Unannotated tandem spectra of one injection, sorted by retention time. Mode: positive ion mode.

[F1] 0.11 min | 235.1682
217.1512 999
179.0165 603
151.1676 314
198.9153 199
207.1266 183
193.1195 157
138.0343 147
157.0461 134
218.1818 134
219.0433 131
137.0351 121
58.0068 121
180.0456 117
119.0669 93

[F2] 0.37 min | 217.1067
199.0986 999
155.0032 985
173.0553 980
188.9863 177
176.1849 175
111.0482 167
157.0969 160
161.1184 148
157.9935 147
199.7886 121
129.0933 117
112.9772 78
109.0934 63
83.0599 37

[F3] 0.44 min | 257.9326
240.1803 999
241.1042 723
217.0055 337
230.0623 267
198.1882 241
229.2770 230
197.0755 192
212.2081 173
183.0509 116
100.9642 116
141.0457 109
109.1277 101
90.0635 84
196.0761 81

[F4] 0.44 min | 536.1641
281.0510 999
299.0615 726
415.0368 558
149.0452 492
344.9761 210
221.0836 165
341.0165 145
147.0650 130
359.0275 123
223.0620 112
326.9645 90
313.0024 75
159.8688 70
532.6749 67

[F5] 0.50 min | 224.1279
165.0613 999
207.1920 894
189.1250 699
163.9675 321
58.0198 318
200.9709 315
178.9594 246
60.0879 222
181.9676 211
137.0488 133
83.9485 127
196.9440 80
167.1009 75

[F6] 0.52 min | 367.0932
309.0624 999
348.7722 389
340.0633 366
308.2527 109
293.1800 95
223.2029 91
283.0072 80
325.2509 76
307.0625 61
291.1321 57
157.1498 55
338.1599 54
266.9235 53
209.0468 48

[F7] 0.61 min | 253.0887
235.0880 999
211.0779 213
177.0777 211
217.2637 188
194.9775 153
236.1694 152
169.1193 127
154.9349 105
195.8556 104
123.0226 103
174.9901 103
192.9465 92
108.9697 92
121.1596 80

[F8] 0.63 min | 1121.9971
1122.0059 999
836.3959 192
1087.9061 152
1034.7084 136
1070.5775 130
1103.7155 124
1036.9844 105
1009.4240 105
1078.1012 103
965.5927 83
1039.6250 48
708.7022 46
868.4622 45
970.1620 42

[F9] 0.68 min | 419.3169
275.1421 999
400.8865 865
401.9551 693
127.0361 688
358.9886 686
376.9100 667
375.0553 648
293.1999 635
335.0034 346
148.9930 319
359.9460 306
85.0861 283
333.3173 269
306.2390 221

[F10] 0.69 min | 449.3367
431.1975 999
432.0577 506
405.2244 481
390.7915 454
432.9986 293
363.9300 274
100.0230 243
337.1199 239
364.8904 221
385.0312 219
329.0774 191
359.2839 191
323.1808 191
376.1472 186

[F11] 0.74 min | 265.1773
247.1512 999
206.1208 695
149.1323 96
97.1182 81
177.1394 79
81.0714 67
59.0509 59
248.1802 55
167.1267 47
111.1288 44
113.0512 43
201.1060 39
163.1762 39
207.0838 38

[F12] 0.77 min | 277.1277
259.1501 999
202.9934 806
217.0724 422
219.0511 345
163.0705 174
220.9918 111
164.9631 104
236.8841 102
177.2164 99
225.0911 93
242.0853 90
233.0423 82
234.2480 67
167.0487 65

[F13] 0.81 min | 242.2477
225.1925 999
224.1637 587
184.0815 286
183.1625 262
216.0406 210
197.2295 207
199.1554 202
206.1492 200
182.1276 183
201.0733 177
170.1979 146
86.0726 134
164.1725 132
215.2015 131

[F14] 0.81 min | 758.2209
503.1381 999
281.0980 778
341.0334 570
414.3116 313
700.5033 312
672.8732 281
608.3994 245
359.1756 240
265.0174 238
741.1431 230
500.8929 214
714.7452 212
355.2533 184
238.0145 175

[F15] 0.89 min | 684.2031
429.0734 999
341.0642 177
355.0523 151
651.3293 116
658.8041 90
375.9586 77
597.3362 63
665.5014 57
580.3861 57
641.0914 54
538.9278 53
221.0153 51
511.0064 50
599.0947 45

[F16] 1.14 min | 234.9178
217.1537 999
179.0708 679
128.9462 356
189.1313 328
216.1951 316
193.0526 305
113.0570 304
175.0023 240
192.1635 210
177.1756 178
166.0777 159
158.0050 156
133.0093 153
127.1378 136

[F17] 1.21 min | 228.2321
210.2260 999
211.1917 745
193.1014 630
116.1269 229
165.0038 189
166.1638 184
175.2189 181
186.0850 167
140.1324 157
168.0266 157
135.0520 155
182.2068 130
128.0985 125
154.0286 112

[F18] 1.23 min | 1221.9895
1153.9933 999
657.5349 316
1082.1556 304

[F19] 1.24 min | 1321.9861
1276.3907 999
1235.0179 257

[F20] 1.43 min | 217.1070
155.0490 999
173.0613 873
199.0374 849
175.9856 328
157.0577 236
157.9930 182
175.0792 124
111.0061 100
128.9654 66
133.0635 61
159.0556 49
171.0939 47
89.1036 40
189.0397 25

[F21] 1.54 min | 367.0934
309.0870 999
349.1578 407
340.1307 298
307.0138 126
323.2499 100
330.9113 97
340.9560 85
281.9666 76
291.2765 64
164.9832 53
213.2258 51
129.0377 49
358.8832 48
321.3387 44

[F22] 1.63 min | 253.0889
235.2299 999
211.0667 260
217.2420 245
197.1173 185
177.0280 179
193.1118 167
128.9521 135
243.7620 134
179.1486 110
236.1281 109
123.1259 94
229.9456 72
175.1135 70
207.2307 62

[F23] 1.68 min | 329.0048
253.0935 999
251.0651 451
177.0430 230
311.2993 148
175.1767 69
294.2810 59
209.1082 57
255.2354 53
181.1281 52
124.1066 51
197.0732 49
285.1151 46
311.8998 44
224.1790 35

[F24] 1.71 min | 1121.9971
1104.8090 999
705.3882 795
837.8285 783
1099.5953 450
1112.5939 391
1041.3940 390
1105.6707 371
1063.1110 221
859.4700 217
1103.7408 215

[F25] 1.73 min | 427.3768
269.1279 999
315.1873 253
128.8929 247
287.1219 197
185.0235 149
110.9999 103
202.9865 61
409.1583 59
297.2928 42
410.0981 24
383.1251 23
99.0851 23
101.0742 20

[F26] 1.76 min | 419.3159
275.2012 999
127.0560 671
400.9247 636
148.9675 487
401.9679 255
359.0240 220
293.2349 205
334.0294 159
347.0206 141
378.8240 137
85.0507 110
350.2956 102
249.0689 101
375.9750 100

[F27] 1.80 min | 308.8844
291.2620 999
175.0622 203
292.3018 189
290.2559 145
263.9747 117
267.0429 115
223.9510 75
265.0305 60
273.3055 56
243.1933 54
227.0045 49
194.8454 49
109.0828 48
165.0208 47

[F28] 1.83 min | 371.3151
259.2363 999
128.8803 390
147.0528 339
241.1501 244
353.1444 194
313.1049 162
268.3125 137
355.1348 134
283.1409 117
354.3316 107
231.1393 67
132.9629 54
227.1888 50
288.9237 50

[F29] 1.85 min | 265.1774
206.0881 999
247.1492 770
207.0878 143
149.0609 118
151.0562 94
229.2294 70
137.1317 65
59.0693 65
161.2024 60
177.0592 56
95.1302 50
128.9107 46
165.1572 44
211.2070 43

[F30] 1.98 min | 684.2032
429.1982 999
355.1786 278
641.3183 185
666.2135 180
341.0532 178
221.0416 118
653.4948 78
667.2411 72
369.2045 59
669.3639 58
359.0875 43
599.4435 41
480.8152 36
600.1852 36

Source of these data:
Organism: Homo sapiens
Mass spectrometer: LTQ Orbitrap Velos
Study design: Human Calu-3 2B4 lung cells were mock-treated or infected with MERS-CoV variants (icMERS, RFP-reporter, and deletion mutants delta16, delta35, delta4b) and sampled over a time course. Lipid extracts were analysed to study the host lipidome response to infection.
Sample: treatment: MERS-CoV delta4b mutant infection; method: lipidomics, positive mode; material: Calu-3 2B4 cells; time: 18 hours
Study: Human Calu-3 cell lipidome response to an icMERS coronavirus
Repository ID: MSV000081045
